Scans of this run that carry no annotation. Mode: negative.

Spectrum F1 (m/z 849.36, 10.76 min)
* 126.91,100
* 255.23,35
* 299.20,14
* 301.22,19
* 317.20,12
* 317.21,30
* 491.33,38
* 789.52,16
* 791.53,14
* 849.36,56

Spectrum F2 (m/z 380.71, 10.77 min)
* 126.91,100
* 380.71,13

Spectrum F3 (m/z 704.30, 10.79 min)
* 126.90,17
* 229.07,11
* 312.29,9
* 641.58,19
* 642.58,100
* 643.51,8
* 643.58,37
* 644.57,12

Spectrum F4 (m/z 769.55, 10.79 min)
* 113.03,3
* 126.91,90
* 216.84,3
* 249.18,3
* 255.23,5
* 293.17,3
* 301.22,4
* 767.48,3
* 769.18,3
* 769.55,100

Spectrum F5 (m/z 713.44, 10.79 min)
* 713.44,100

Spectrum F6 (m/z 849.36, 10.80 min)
* 126.91,100
* 255.21,16
* 255.24,49
* 299.19,19
* 299.20,18
* 317.21,18
* 491.32,88
* 535.29,15
* 791.53,32
* 849.36,24

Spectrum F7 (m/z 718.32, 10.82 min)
* 126.90,5
* 312.29,100
* 312.31,3
* 313.30,20
* 328.29,5
* 501.09,3
* 514.27,3

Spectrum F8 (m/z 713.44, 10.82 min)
* 299.07,17
* 669.60,17
* 713.44,100

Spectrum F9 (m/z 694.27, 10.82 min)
* 126.90,93
* 218.83,90
* 675.48,100

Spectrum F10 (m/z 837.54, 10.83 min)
* 126.91,15
* 253.09,25
* 255.23,64
* 299.20,15
* 317.21,47
* 318.22,17
* 491.32,100
* 492.32,25
* 553.30,9
* 791.54,17

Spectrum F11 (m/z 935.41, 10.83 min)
* 126.91,100
* 807.50,15
* 808.52,6
* 935.39,9
* 935.42,11

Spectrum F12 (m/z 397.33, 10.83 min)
* 336.33,100

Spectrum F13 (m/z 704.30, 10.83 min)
* 312.30,24
* 313.29,10
* 641.58,10
* 642.58,100
* 643.58,76
* 644.58,28

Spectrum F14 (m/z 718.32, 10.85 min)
* 312.29,100
* 313.30,19

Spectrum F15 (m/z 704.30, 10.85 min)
* 126.91,9
* 312.29,25
* 641.58,15
* 642.58,100
* 643.58,37
* 644.57,6

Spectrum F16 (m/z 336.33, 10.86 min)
* 336.33,100

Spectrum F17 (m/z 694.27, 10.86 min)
* 332.29,84
* 694.43,100

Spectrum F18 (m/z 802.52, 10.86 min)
* 126.91,29
* 235.08,19
* 249.19,12
* 255.24,24
* 256.23,9
* 281.25,29
* 282.26,20
* 492.32,8
* 802.52,100
* 802.58,12

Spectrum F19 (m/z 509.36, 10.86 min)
* 509.26,100

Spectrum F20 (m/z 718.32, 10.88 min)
* 312.29,100
* 313.29,22
* 578.26,4

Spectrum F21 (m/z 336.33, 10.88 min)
* 126.90,6
* 336.33,100

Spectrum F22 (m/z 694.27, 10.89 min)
* 283.26,100
* 692.40,76
* 694.42,100

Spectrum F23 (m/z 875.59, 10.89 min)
* 126.91,9
* 128.18,2
* 214.84,2
* 461.69,2
* 830.56,2
* 875.59,100

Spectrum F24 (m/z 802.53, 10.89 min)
* 126.90,17
* 255.23,32
* 275.20,15
* 277.22,9
* 281.25,39
* 282.25,8
* 391.22,8
* 392.23,12
* 417.24,10
* 802.53,100

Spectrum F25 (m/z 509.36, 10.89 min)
* 481.37,100

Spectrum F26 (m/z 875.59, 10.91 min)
* 126.91,4
* 301.21,2
* 875.52,2
* 875.59,100

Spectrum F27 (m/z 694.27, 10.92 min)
* 126.91,100
* 298.27,28
* 363.19,31
* 694.42,28

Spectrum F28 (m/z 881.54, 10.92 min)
* 301.22,100
* 302.22,18
* 537.31,10

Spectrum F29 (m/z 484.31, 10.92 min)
* 330.29,100

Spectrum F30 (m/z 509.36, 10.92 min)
* 126.91,86
* 433.26,84
* 509.26,100

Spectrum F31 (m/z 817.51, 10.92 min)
* 235.08,11
* 249.19,15
* 251.20,50
* 252.20,10
* 255.23,17
* 281.25,17
* 301.22,100
* 302.22,22
* 537.31,11
* 817.52,13

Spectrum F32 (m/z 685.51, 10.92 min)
* 126.91,18
* 283.27,21
* 294.71,15
* 312.29,15
* 641.57,100
* 642.58,15
* 685.51,99

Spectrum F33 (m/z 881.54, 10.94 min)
* 301.22,100
* 302.22,20
* 537.31,10
* 538.31,3

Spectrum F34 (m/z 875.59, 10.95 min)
* 126.90,18
* 216.83,6
* 302.21,5
* 463.11,4
* 875.49,4
* 875.59,100

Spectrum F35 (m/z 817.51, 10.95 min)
* 251.20,53
* 255.23,13
* 281.25,15
* 282.25,8
* 301.22,100
* 302.22,21
* 303.23,7
* 537.31,14
* 771.50,8
* 817.51,11

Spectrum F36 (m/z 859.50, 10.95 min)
* 126.90,81
* 255.23,76
* 305.21,45
* 323.23,26
* 779.53,17
* 797.54,60
* 798.54,32
* 799.56,14
* 857.50,100
* 859.50,76

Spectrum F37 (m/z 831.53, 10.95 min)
* 235.08,11
* 249.19,17
* 251.20,70
* 253.09,8
* 301.22,100
* 302.22,47
* 487.29,9
* 537.30,6
* 785.67,27
* 786.68,13

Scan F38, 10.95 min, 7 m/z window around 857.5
* 126.91,9
* 797.55,18
* 798.55,11
* 857.50,100
* 857.57,13
* 858.50,53
* 858.58,11
* 859.49,30
* 860.46,13
* 860.50,13

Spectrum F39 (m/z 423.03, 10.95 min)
* 423.42,100

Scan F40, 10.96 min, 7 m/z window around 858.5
* 126.91,14
* 797.54,23
* 798.55,13
* 857.50,100
* 857.57,28
* 858.50,55
* 859.50,48
* 859.57,12
* 860.46,13
* 860.50,12

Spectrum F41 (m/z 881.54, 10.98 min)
* 301.22,100
* 302.22,18
* 537.31,10

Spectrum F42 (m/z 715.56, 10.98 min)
* 312.29,83
* 534.28,3
* 598.27,4
* 669.60,3
* 715.56,100

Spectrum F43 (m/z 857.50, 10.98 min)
* 126.90,30
* 255.23,15
* 301.22,27
* 305.21,21
* 323.22,26
* 491.32,23
* 780.54,14
* 797.54,43
* 798.54,20
* 857.50,100

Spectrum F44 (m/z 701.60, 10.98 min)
* 227.20,4
* 312.29,16
* 641.57,100
* 642.58,56
* 643.58,11
* 701.53,3

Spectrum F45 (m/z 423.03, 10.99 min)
* 126.91,100

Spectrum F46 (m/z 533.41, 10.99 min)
* 219.09,4
* 473.39,100
* 474.39,39
* 475.39,10
* 533.35,8

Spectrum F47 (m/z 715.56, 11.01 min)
* 126.91,5
* 235.08,3
* 312.29,81
* 536.86,3
* 669.61,3
* 670.61,3
* 683.40,3
* 715.51,5
* 715.56,100

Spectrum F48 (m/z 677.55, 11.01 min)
* 126.91,100
* 677.44,42

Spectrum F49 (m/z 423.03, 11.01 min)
* 365.17,93
* 423.42,100

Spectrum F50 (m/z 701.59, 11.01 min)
* 255.23,5
* 312.29,14
* 641.57,100
* 642.58,53
* 643.58,9
* 699.54,3
* 701.56,3

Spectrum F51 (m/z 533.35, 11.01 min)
* 473.39,100
* 474.39,31
* 475.39,10
* 533.35,5

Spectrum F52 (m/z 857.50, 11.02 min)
* 126.90,72
* 199.17,17
* 199.17,20
* 253.09,18
* 255.23,22
* 275.20,22
* 305.21,22
* 797.54,38
* 821.25,18
* 857.50,100

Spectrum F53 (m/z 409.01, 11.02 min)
* 389.25,100
* 407.27,40

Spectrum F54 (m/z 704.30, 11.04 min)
* 126.90,8
* 312.29,93
* 313.30,9
* 641.58,19
* 642.57,100
* 643.57,63
* 644.58,20
* 702.54,8

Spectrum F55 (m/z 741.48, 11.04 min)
* 126.90,35
* 227.20,100
* 228.20,11
* 235.08,11
* 249.19,90
* 250.19,12
* 463.29,12
* 680.62,12
* 681.42,12
* 695.47,14

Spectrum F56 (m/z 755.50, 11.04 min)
* 126.91,10
* 227.20,100
* 249.19,94
* 250.19,21
* 255.23,13
* 281.25,15
* 463.29,15
* 464.29,12
* 485.27,15
* 737.41,10

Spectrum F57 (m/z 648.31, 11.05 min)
* 100.00,76
* 126.90,84
* 287.54,100
* 297.28,73
* 604.49,78

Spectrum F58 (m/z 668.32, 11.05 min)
* 126.90,80
* 311.29,80
* 312.29,98
* 418.27,100
* 533.35,96

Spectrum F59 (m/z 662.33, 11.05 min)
* 126.90,35
* 363.19,57
* 423.42,11
* 531.37,62
* 601.45,62
* 602.46,17
* 617.48,100
* 618.48,49
* 619.48,11

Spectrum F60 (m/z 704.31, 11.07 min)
* 126.90,8
* 298.27,8
* 311.23,9
* 312.29,75
* 313.30,28
* 641.57,13
* 642.58,100
* 643.58,68
* 644.58,15

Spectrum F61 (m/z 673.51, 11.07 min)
* 269.25,26
* 270.25,18
* 283.27,40
* 671.50,17
* 673.51,100

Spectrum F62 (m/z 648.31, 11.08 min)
* 526.82,100

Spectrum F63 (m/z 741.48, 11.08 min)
* 126.90,56
* 227.20,100
* 249.19,86
* 250.19,33
* 459.28,22
* 463.29,30
* 485.27,21
* 533.35,29
* 679.46,20
* 680.62,31

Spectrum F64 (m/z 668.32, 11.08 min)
* 312.30,100
* 313.29,81
* 343.02,77
* 533.36,90

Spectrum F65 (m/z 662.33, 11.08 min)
* 126.91,22
* 296.08,8
* 363.19,34
* 531.37,39
* 532.38,20
* 601.43,8
* 601.45,34
* 602.45,12
* 617.48,100
* 618.49,21

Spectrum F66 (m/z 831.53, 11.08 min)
* 249.19,15
* 251.20,59
* 252.21,13
* 301.22,100
* 302.22,21
* 303.23,13
* 537.31,14
* 785.67,21
* 786.67,14
* 787.68,6

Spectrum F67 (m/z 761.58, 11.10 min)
* 116.93,10
* 126.91,39
* 161.10,68
* 329.29,37
* 330.29,17
* 699.56,8
* 761.57,100

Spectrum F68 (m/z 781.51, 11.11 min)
* 126.91,14
* 235.08,10
* 249.19,100
* 250.19,15
* 251.20,76
* 252.20,15
* 253.22,97
* 254.22,16
* 489.31,19
* 721.49,12

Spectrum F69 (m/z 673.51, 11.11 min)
* 126.91,8
* 199.06,10
* 269.25,20
* 282.28,15
* 283.27,25
* 673.51,100
* 673.55,8

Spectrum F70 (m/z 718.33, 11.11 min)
* 312.29,100
* 313.29,23
* 578.27,4

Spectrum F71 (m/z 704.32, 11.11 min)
* 256.27,11
* 312.29,56
* 313.29,21
* 328.29,11
* 641.57,15
* 642.55,10
* 642.58,100
* 643.58,33
* 644.56,11
* 644.58,17

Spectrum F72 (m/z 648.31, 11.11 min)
* 148.73,100

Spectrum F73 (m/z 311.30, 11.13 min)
* 264.28,3
* 311.17,3
* 311.30,100

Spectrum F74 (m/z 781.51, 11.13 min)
* 126.90,9
* 235.08,7
* 249.19,97
* 250.19,10
* 251.20,15
* 253.22,100
* 254.22,14
* 485.28,6
* 489.31,21
* 721.49,6

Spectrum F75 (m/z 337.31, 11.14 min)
* 126.91,8
* 337.31,100

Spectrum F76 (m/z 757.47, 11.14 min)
* 112.98,64
* 126.91,42
* 227.20,38
* 249.18,24
* 255.24,100
* 256.23,27
* 281.25,42
* 282.25,21
* 463.27,19
* 757.47,39

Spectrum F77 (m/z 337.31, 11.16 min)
* 126.91,11
* 337.31,100

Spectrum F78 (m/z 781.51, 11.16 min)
* 249.19,87
* 250.19,10
* 251.20,13
* 253.10,7
* 253.22,100
* 254.22,14
* 489.31,24
* 490.31,6
* 721.49,10
* 722.50,6

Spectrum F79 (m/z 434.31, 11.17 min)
* 299.05,36
* 312.28,100
* 337.31,47
* 338.30,36
* 338.32,32

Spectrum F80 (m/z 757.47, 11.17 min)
* 112.99,48
* 126.90,93
* 227.20,25
* 255.23,100
* 256.24,22
* 257.24,21
* 281.25,95
* 282.25,23
* 678.46,30
* 757.47,45

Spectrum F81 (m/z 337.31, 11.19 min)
* 337.31,100

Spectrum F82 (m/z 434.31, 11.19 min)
* 312.29,71
* 337.31,100
* 338.32,59

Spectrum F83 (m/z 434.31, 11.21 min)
* 312.29,100

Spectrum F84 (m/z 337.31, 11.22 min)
* 336.33,15
* 337.31,100

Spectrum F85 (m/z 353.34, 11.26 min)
* 353.34,100

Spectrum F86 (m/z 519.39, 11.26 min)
* 128.93,5
* 161.10,6
* 473.39,100
* 474.36,8
* 474.39,63
* 475.39,15

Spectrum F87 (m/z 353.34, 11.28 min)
* 353.34,100

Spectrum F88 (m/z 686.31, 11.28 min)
* 126.91,34
* 312.29,27
* 641.57,100
* 642.58,40

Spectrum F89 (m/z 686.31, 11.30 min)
* 126.91,31
* 312.29,16
* 641.57,100
* 642.58,16

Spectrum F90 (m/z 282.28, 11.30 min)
* 178.02,51
* 282.28,100

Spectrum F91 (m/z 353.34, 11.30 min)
* 220.09,10
* 353.34,100

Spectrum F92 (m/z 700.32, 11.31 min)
* 216.99,8
* 305.00,8
* 312.29,43
* 313.30,8
* 329.23,6
* 496.28,10
* 641.57,100
* 642.58,40

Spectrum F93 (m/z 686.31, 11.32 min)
* 126.91,9
* 312.29,20
* 313.29,14
* 641.58,100
* 642.57,13

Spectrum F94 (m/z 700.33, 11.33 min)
* 264.99,20
* 312.29,76
* 313.30,22
* 476.28,15
* 494.63,14
* 516.28,12
* 640.22,10
* 641.57,100
* 642.57,24

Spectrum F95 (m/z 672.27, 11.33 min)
* 282.28,100
* 283.28,12

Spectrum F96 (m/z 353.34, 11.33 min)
* 323.55,9
* 353.34,100

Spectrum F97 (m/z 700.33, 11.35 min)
* 109.03,8
* 312.29,100
* 313.29,26
* 456.27,16
* 476.27,14
* 496.28,19
* 516.29,9
* 641.57,86
* 642.58,40

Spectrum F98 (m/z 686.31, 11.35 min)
* 126.90,42
* 283.00,11
* 312.29,43
* 641.57,100
* 642.57,30

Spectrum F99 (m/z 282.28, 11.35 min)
* 219.09,56
* 282.28,100

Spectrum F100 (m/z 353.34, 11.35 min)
* 290.18,10
* 353.34,100

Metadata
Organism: Asparagopsis taxiformis
Instrument: Bruker timsTOF
Time: Winter
Material: gametophyte thalli
Sampling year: 2022
Run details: sample source: sample
Title: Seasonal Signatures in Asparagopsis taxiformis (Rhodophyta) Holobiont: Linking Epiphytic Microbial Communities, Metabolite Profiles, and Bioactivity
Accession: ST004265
